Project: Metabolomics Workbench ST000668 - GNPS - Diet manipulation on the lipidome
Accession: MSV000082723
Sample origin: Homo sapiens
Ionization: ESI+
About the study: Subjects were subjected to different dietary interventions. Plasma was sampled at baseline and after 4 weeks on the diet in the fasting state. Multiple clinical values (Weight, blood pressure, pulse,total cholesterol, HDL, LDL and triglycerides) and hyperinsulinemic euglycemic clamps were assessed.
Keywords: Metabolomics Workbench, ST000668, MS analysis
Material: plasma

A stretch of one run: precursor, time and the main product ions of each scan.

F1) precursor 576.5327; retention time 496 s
- 553.4532; 999
- 576.5259; 763
- 413.2624; 659
- 478.3818; 127
- 419.3502; 90
- 301.1375; 42
- 553.5298; 41
- 531.3999; 37
- 475.4050; 36

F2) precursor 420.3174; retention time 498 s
- 216.9770; 999
- 325.0388; 622
- 264.2687; 523
- 420.3213; 377
- 403.3484; 277
- 149.0235; 253
- 331.0209; 251
- 343.0506; 213
- 410.3169; 140
- 355.0808; 130
- 198.9713; 130
- 217.0310; 102
- 259.0265; 92
- 403.1031; 92
- 403.1569; 92
- 172.9519; 91
- 367.3401; 88
- 150.0272; 84
- 312.9930; 81
- 297.0076; 79
- 180.9577; 62
- 161.1309; 58

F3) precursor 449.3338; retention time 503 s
- 149.0226; 999
- 59.0624; 415
- 391.2833; 254
- 167.0332; 134
- 449.3367; 105
- 279.1582; 91
- 209.0795; 54
- 191.0699; 48

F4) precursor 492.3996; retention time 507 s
- 102.1277; 999
- 492.3976; 538
- 363.1668; 164
- 475.2957; 141
- 307.1105; 113
- 251.0437; 102
- 59.0635; 62
- 60.0821; 46

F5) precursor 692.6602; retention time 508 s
- 680.6617; 999
- 630.6143; 994
- 264.2681; 192
- 648.6212; 179
- 663.4480; 169
- 692.6644; 98
- 612.6046; 83
- 551.3221; 68
- 607.3887; 59
- 579.5269; 51
- 680.5818; 47
- 282.2761; 39
- 604.6002; 36
- 59.0625; 26
- 680.4782; 25
- 603.5405; 25
- 495.2681; 25
- 617.6141; 21

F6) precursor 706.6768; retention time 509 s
- 706.6793; 999
- 630.6144; 311
- 680.6627; 274
- 59.0630; 252
- 648.6272; 63
- 692.6647; 61
- 264.2680; 53
- 663.4498; 43
- 612.6051; 31
- 579.5343; 13
- 551.3283; 12
- 607.3967; 12
- 600.6016; 11
- 282.2799; 11
- 604.6025; 9
- 495.2675; 8
- 622.6174; 8
- 628.5880; 8
- 662.6337; 8
- 692.5175; 7
- 680.5923; 6

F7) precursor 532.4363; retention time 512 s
- 149.0231; 999
- 167.0337; 129
- 391.2831; 103
- 279.1614; 45
- 209.0808; 31
- 191.0708; 31
- 121.0282; 21
- 515.4083; 20

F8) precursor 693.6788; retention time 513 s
- 644.5894; 999
- 630.6151; 443
- 264.2665; 248
- 604.6030; 168
- 391.2827; 95
- 149.0226; 61
- 648.6210; 53
- 612.6031; 52
- 515.4044; 44
- 209.0802; 38
- 262.2520; 34
- 630.4854; 30
- 236.2368; 29
- 282.2777; 29
- 648.6404; 28
- 693.6711; 27
- 329.2119; 25
- 279.1594; 22
- 644.4513; 22

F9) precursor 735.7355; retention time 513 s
- 644.5875; 999
- 630.6141; 699
- 264.2668; 318
- 604.5997; 180
- 648.6204; 156
- 735.7333; 80
- 282.2736; 67
- 391.2840; 57
- 184.0742; 54
- 515.4072; 53
- 693.6833; 45
- 262.2529; 40
- 612.5947; 34
- 279.1549; 34
- 630.4776; 29
- 693.6256; 28
- 209.0814; 28
- 236.2332; 25
- 88.1127; 24
- 658.5907; 24
- 329.2085; 23
- 693.6538; 22

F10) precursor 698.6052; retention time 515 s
- 369.3491; 999
- 698.6132; 500
- 383.3295; 403
- 135.1175; 115
- 295.2241; 106
- 663.5602; 103
- 243.2058; 100
- 121.1046; 85
- 149.1311; 82
- 123.1200; 75
- 277.2121; 71
- 369.3819; 60
- 161.1306; 53
- 147.1153; 52
- 259.2401; 52
- 295.2403; 46
- 259.2564; 43
- 663.5870; 41
- 175.1442; 41
- 205.1948; 38
- 287.2736; 36
- 203.1751; 23

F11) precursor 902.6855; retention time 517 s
- 902.6940; 999
- 852.6773; 638
- 837.6760; 503
- 184.0725; 200
- 778.6038; 137
- 654.6122; 61
- 815.6937; 43

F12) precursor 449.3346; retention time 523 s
- 59.0628; 999
- 149.0226; 566
- 391.2820; 544
- 413.2636; 535
- 436.3389; 399
- 279.1576; 142
- 209.0788; 94
- 167.0318; 89
- 449.3332; 83
- 191.0712; 76
- 301.1447; 35

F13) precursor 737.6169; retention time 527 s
- 737.6127; 999
- 658.6061; 939
- 723.7239; 240
- 59.0625; 168
- 370.3530; 105
- 369.3481; 75
- 723.5198; 71
- 723.6024; 62
- 618.6102; 49
- 706.5004; 25
- 579.5295; 20

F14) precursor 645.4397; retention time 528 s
- 645.4397; 999
- 618.6138; 678
- 264.2672; 492
- 429.3694; 488
- 165.0905; 115
- 282.2792; 93
- 250.2526; 88
- 600.6060; 84
- 588.5945; 66
- 228.2667; 64
- 252.2661; 56
- 429.2413; 56
- 618.4997; 49
- 429.1823; 39
- 429.3167; 39
- 175.1183; 36
- 369.3451; 30
- 238.2399; 29
- 383.2139; 28
- 236.2341; 27
- 429.3961; 25
- 205.1215; 24

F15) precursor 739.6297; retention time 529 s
- 672.6222; 999
- 739.6288; 894
- 645.4385; 458
- 59.0627; 203
- 618.6144; 157
- 429.3705; 67
- 264.2680; 41
- 645.6418; 35

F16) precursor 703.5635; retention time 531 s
- 703.5596; 999
- 279.0927; 160
- 184.0727; 147
- 219.0553; 105
- 195.0165; 99
- 149.0224; 92
- 335.2184; 83
- 195.0543; 70
- 177.0416; 67
- 237.0620; 64
- 219.0881; 50
- 237.0983; 44
- 177.0055; 32
- 701.3311; 23
- 279.1538; 21
- 369.3483; 14
- 209.0789; 12
- 159.0307; 11
- 701.2934; 9
- 237.0249; 7
- 173.0490; 7
- 279.1387; 7

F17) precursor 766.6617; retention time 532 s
- 703.5576; 999
- 766.6649; 153
- 184.0716; 105
- 335.2161; 78
- 279.0919; 54
- 88.1124; 36
- 703.6277; 28
- 219.0547; 24

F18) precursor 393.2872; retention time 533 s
- 149.0225; 999
- 167.0332; 135
- 391.2806; 116
- 279.1579; 60
- 191.0697; 34
- 150.0257; 29
- 209.0777; 29
- 121.0276; 22
- 151.0277; 21

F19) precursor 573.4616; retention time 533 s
- 149.0214; 999
- 391.2846; 464
- 478.3873; 420
- 167.0319; 214
- 59.0616; 206
- 279.1552; 152
- 150.0264; 151
- 191.0710; 122
- 393.2984; 59
- 391.3041; 59
- 209.0761; 52
- 151.0231; 37
- 150.0378; 37
- 181.0434; 24

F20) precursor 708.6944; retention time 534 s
- 708.6929; 999
- 632.6292; 701
- 59.0624; 341
- 579.5305; 266
- 264.2668; 195
- 650.6404; 143
- 647.5538; 126
- 644.6245; 67
- 662.6326; 59
- 694.6794; 57
- 614.6244; 51
- 694.5330; 47
- 647.4457; 40
- 282.2764; 29
- 262.2533; 25
- 602.6168; 23
- 612.5952; 20
- 252.2645; 18
- 694.7136; 16
- 407.2475; 16
- 391.2804; 16
- 478.3910; 14

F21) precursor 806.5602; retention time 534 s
- 758.5649; 999
- 708.6922; 250
- 184.0720; 241
- 806.5642; 207
- 632.6298; 122
- 579.5311; 47
- 650.6396; 35

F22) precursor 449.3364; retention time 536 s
- 59.0625; 999
- 149.0221; 686
- 391.2825; 319
- 436.3365; 311
- 449.3337; 145
- 167.0350; 145
- 279.1557; 67
- 191.0679; 60
- 209.0783; 59
- 391.3118; 29

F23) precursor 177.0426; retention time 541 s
- 130.1593; 999
- 119.0854; 37
- 98.9803; 34
- 135.0202; 26
- 59.0669; 26

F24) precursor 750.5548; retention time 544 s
- 646.6459; 999
- 647.4544; 347
- 278.2831; 277
- 709.3760; 202
- 664.6582; 185
- 750.5554; 150
- 628.6339; 92
- 264.2676; 80
- 296.2936; 46
- 266.2841; 26

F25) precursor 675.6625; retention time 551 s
- 640.6247; 999
- 360.3510; 220
- 675.6615; 130

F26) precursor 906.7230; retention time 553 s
- 906.7255; 999
- 680.6177; 481
- 184.0715; 137
- 684.6147; 122
- 467.4073; 47
- 439.3761; 27
- 411.3440; 18
- 523.4648; 11
- 383.3119; 10

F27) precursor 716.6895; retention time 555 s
- 703.6937; 999
- 716.6896; 386
- 640.6241; 358
- 59.0627; 285
- 703.5704; 67

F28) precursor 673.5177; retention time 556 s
- 369.3498; 999
- 360.3502; 376
- 671.5726; 340
- 638.6139; 138
- 367.3363; 129
- 303.2311; 47
- 243.2089; 45
- 175.1466; 44
- 161.1312; 43
- 147.1163; 42
- 259.2447; 35
- 370.3552; 32
- 193.1936; 30
- 358.3386; 30
- 257.2226; 28
- 203.1770; 27
- 159.1131; 25
- 229.1948; 24
- 149.1338; 23

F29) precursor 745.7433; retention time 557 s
- 642.6321; 999
- 369.3508; 618
- 711.5632; 593
- 88.1128; 489
- 696.5885; 403
- 745.7412; 347
- 734.5663; 142
- 734.6291; 113
- 641.6248; 92
- 711.6371; 90
- 706.6124; 81
- 671.5632; 74
- 184.0715; 68
- 677.6649; 65
- 640.6259; 59
- 696.6407; 55
- 370.3536; 52
- 706.6976; 45
- 362.3613; 45
- 343.2195; 37
- 243.2173; 36
- 367.3378; 35

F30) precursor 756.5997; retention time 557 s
- 756.6046; 999
- 642.6334; 863
- 696.5876; 639
- 369.3495; 523
- 711.5621; 476
- 745.7416; 399
- 734.6403; 189
- 711.6492; 135
- 671.5748; 130
- 734.5624; 120
- 355.2502; 113
- 184.0726; 103
- 706.6038; 78
- 745.5718; 61
- 373.2616; 58
- 370.3577; 51
- 745.6378; 47
- 711.6169; 43
- 745.6103; 37
- 360.3559; 36
- 361.3576; 34
- 343.2228; 32

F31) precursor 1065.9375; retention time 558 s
- 391.2833; 999
- 640.6262; 423
- 756.6033; 330
- 696.5867; 232
- 675.6611; 222
- 642.6324; 200
- 1065.9375; 191
- 711.5641; 137
- 369.3492; 102
- 149.0224; 96
- 745.7363; 79
- 279.1578; 54
- 355.2519; 53
- 734.6409; 39
- 734.5671; 31
- 167.0323; 30
- 360.3498; 28
- 671.5700; 25
- 711.6412; 25
- 373.2600; 23
- 745.6017; 21

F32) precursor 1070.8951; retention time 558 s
- 391.2833; 999
- 413.2650; 745
- 640.6257; 725
- 1070.8942; 612
- 680.6177; 590
- 756.6051; 280
- 675.6624; 251
- 1065.9408; 230
- 642.6306; 174
- 696.5865; 154
- 711.5647; 93
- 149.0226; 75
- 745.7397; 65
- 279.1585; 60
- 369.3485; 54
- 360.3517; 43
- 734.5662; 34
- 167.0326; 31
- 355.2480; 26
- 671.5688; 24
- 745.6080; 24
- 734.6358; 22

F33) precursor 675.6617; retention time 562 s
- 640.6237; 999
- 360.3502; 552
- 675.6618; 210
- 642.2772; 107
- 658.6362; 57
- 641.9086; 39
- 641.6860; 35
- 642.4738; 33
- 638.5778; 31
- 642.0673; 26
- 642.6627; 25

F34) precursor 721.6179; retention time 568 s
- 721.6186; 999
- 59.0628; 240
- 478.3866; 170
- 536.4332; 146
- 444.3739; 33
- 602.5131; 22
- 449.3413; 21
- 375.3076; 14
- 536.5117; 10
- 451.2153; 10
- 467.3655; 10
- 580.5287; 9
- 602.3254; 9
- 171.1136; 8
- 602.5406; 8
- 275.1779; 8
- 212.1158; 7
- 537.4292; 7
- 602.4588; 6
- 175.1481; 6
- 235.1468; 6
- 370.3482; 6

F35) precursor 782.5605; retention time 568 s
- 782.5652; 999
- 721.6199; 978
- 184.0724; 227
- 478.3864; 82
- 721.4768; 79
- 536.4350; 58
- 723.4862; 29

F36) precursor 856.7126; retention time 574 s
- 786.5963; 999
- 856.7092; 582
- 184.0722; 382
- 784.5806; 277
- 760.5800; 247
- 758.5636; 213

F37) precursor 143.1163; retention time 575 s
- 143.1178; 999
- 59.0636; 685
- 84.0807; 181
- 60.0470; 178
- 125.1043; 147
- 55.0591; 63
- 102.0944; 57
- 56.0521; 21

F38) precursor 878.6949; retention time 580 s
- 878.6940; 999
- 840.7020; 974
- 782.5626; 593
- 184.0716; 170
- 823.6766; 70
- 543.4379; 56
- 545.4539; 55
- 519.4395; 53
- 599.5000; 53
- 573.4795; 50
- 547.4711; 46
- 597.4823; 43
- 764.6711; 39
- 840.6257; 35
- 778.6505; 30
- 819.6180; 29
- 521.4563; 25
- 743.6130; 25
- 569.4563; 24
- 601.5156; 23
- 723.4835; 23
- 478.3873; 22

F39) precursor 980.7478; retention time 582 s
- 963.7253; 999
- 812.6112; 659
- 980.7480; 339
- 790.6853; 160
- 655.4891; 115
- 291.2303; 108
- 184.0724; 54
- 790.6232; 34
- 575.4968; 23
- 812.7352; 23
- 347.2561; 22

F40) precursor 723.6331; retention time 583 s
- 723.6238; 999
- 149.0220; 327
- 59.0620; 160
- 391.2830; 148
- 436.3419; 86
- 167.0332; 37
- 191.0730; 18
- 209.0802; 16
- 279.1546; 12

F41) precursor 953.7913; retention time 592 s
- 918.7482; 999
- 953.7867; 300
- 597.4845; 137
- 623.4996; 75
- 901.7263; 74
- 573.4849; 69
- 621.4844; 64
- 599.4991; 63
- 894.7529; 27
- 647.4999; 22

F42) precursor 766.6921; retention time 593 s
- 758.5650; 999
- 184.0723; 475
- 766.6912; 113
- 467.4061; 32
- 350.3394; 30
- 493.4259; 21

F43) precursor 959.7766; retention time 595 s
- 923.7020; 999
- 938.7916; 473
- 959.7745; 410
- 899.7033; 198
- 627.5321; 76
- 59.0624; 41
- 603.5333; 39
- 921.7440; 25
- 625.5168; 21

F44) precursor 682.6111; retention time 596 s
- 369.3529; 999
- 682.6025; 563
- 367.3341; 245
- 135.1129; 164
- 602.5173; 117
- 385.3491; 94
- 147.1148; 87
- 137.1291; 75
- 161.1343; 61
- 133.0988; 55
- 151.1463; 39
- 149.1334; 39

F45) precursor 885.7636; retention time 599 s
- 870.7495; 999
- 573.4847; 895
- 885.7545; 661
- 599.4999; 559
- 853.7192; 217
- 575.4996; 120
- 59.0626; 98
- 571.4692; 68
- 597.4814; 47
- 601.5150; 38
- 868.7250; 30
- 835.7106; 29

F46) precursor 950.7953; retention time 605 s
- 940.8259; 999
- 950.7928; 186
- 599.4982; 161
- 896.7621; 77
- 879.7411; 54
- 601.5164; 37
- 629.5463; 34
- 597.4868; 30

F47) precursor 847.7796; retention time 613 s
- 550.4880; 999
- 576.5032; 814
- 574.4886; 754
- 548.4733; 719
- 602.5199; 615
- 549.4850; 572
- 547.4700; 383
- 575.5005; 376
- 573.4851; 334
- 830.7267; 249
- 601.5158; 232
- 604.5341; 95
- 578.5190; 84
- 845.0347; 53
- 552.5043; 45
- 812.7155; 39
- 577.5151; 37
- 603.5297; 35
- 263.2359; 30
- 551.4972; 29

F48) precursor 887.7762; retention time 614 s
- 877.7194; 999
- 887.7719; 204
- 885.7634; 183
- 581.8290; 44
- 59.0622; 30
- 588.5022; 28
- 867.8265; 28
- 613.8887; 24
- 868.7442; 23

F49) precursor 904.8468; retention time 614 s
- 896.7632; 999
- 575.4999; 236
- 623.4946; 203
- 879.7401; 139
- 599.5005; 137
- 601.5169; 112
- 577.5142; 84
- 597.4836; 76
- 621.4792; 71
- 603.5257; 39
- 625.5087; 38
- 549.4817; 37
- 624.5027; 36

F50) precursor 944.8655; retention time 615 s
- 942.8409; 999
- 88.1128; 130
- 89.1160; 23

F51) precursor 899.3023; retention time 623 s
- 577.5156; 999
- 599.4997; 982
- 600.5038; 904
- 601.5149; 879
- 578.5192; 846
- 602.5187; 775
- 882.7566; 685
- 626.5186; 292
- 625.5143; 270
- 603.5304; 265
- 604.5339; 243
- 881.7526; 217
- 575.4995; 174
- 576.5028; 148
- 339.2880; 107
- 287.2359; 99
- 313.2725; 75
- 860.7632; 73
- 864.7441; 69
- 896.8942; 63
- 269.2255; 58
- 203.1788; 53

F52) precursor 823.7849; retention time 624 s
- 549.4844; 999
- 523.4688; 733
- 550.4878; 661
- 577.5150; 587
- 524.4731; 485
- 578.5189; 426
- 551.5004; 210
- 552.5025; 124

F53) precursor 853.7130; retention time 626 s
- 369.3494; 999
- 851.7746; 930
- 853.7191; 816
- 688.6001; 298
- 577.5054; 246
- 578.5121; 193
- 552.4975; 160
- 551.4903; 156
- 579.5242; 95
- 576.5042; 92
- 550.4861; 80
- 553.5056; 77
- 580.5254; 69
- 554.5098; 51
- 605.5425; 44
- 606.5407; 43
- 549.4913; 38
- 851.6826; 35
- 575.5016; 23

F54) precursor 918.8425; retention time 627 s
- 613.8873; 999
- 614.8915; 702
- 612.8831; 206
- 916.3356; 145
- 611.8762; 144
- 918.8397; 53
- 615.8973; 44
- 610.8691; 23
- 879.7357; 23

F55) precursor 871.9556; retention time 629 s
- 577.5228; 999
- 575.4997; 570
- 784.5820; 466
- 573.4802; 455
- 784.5535; 399
- 599.4838; 349
- 575.4879; 342
- 551.4881; 335
- 175.1450; 189
- 250.2567; 150
- 601.5174; 117
- 601.5381; 117
- 572.5629; 114
- 551.5063; 112

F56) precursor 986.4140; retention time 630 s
- 601.5137; 999
- 603.5287; 653
- 986.4078; 512
- 599.4974; 73
- 883.7662; 68
- 88.1127; 68
- 627.5295; 62
- 577.5145; 60
- 265.2507; 32
- 900.7917; 30
- 339.2861; 29
- 102.1280; 25

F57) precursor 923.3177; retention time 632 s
- 923.3049; 999
- 905.7521; 625
- 913.3160; 374
- 610.8677; 115
- 609.8633; 112
- 608.8572; 103
- 611.8765; 66
- 612.8828; 43
- 913.7983; 38
- 613.8897; 22

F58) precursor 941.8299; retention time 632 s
- 929.8239; 999
- 941.8243; 587
- 923.3040; 234
- 59.0625; 82
- 630.5430; 48
- 912.7953; 46
- 629.5411; 41
- 905.7521; 39
- 605.5391; 28
- 628.5295; 25
- 604.5348; 23
- 606.5403; 22

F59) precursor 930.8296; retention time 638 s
- 930.8411; 999
- 577.5145; 593
- 603.5294; 416
- 631.5518; 25
- 265.2505; 23
- 630.5484; 22
- 605.5405; 14

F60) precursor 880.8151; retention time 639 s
- 880.8081; 999
- 603.5304; 619
- 695.5684; 351
- 580.5259; 235
- 577.5163; 214
- 369.3486; 194
- 579.5211; 146
- 581.5261; 125
- 606.5417; 122
- 605.5368; 90
- 607.5421; 90
- 578.5198; 64
- 604.5312; 32
- 327.2268; 24
- 265.2537; 14
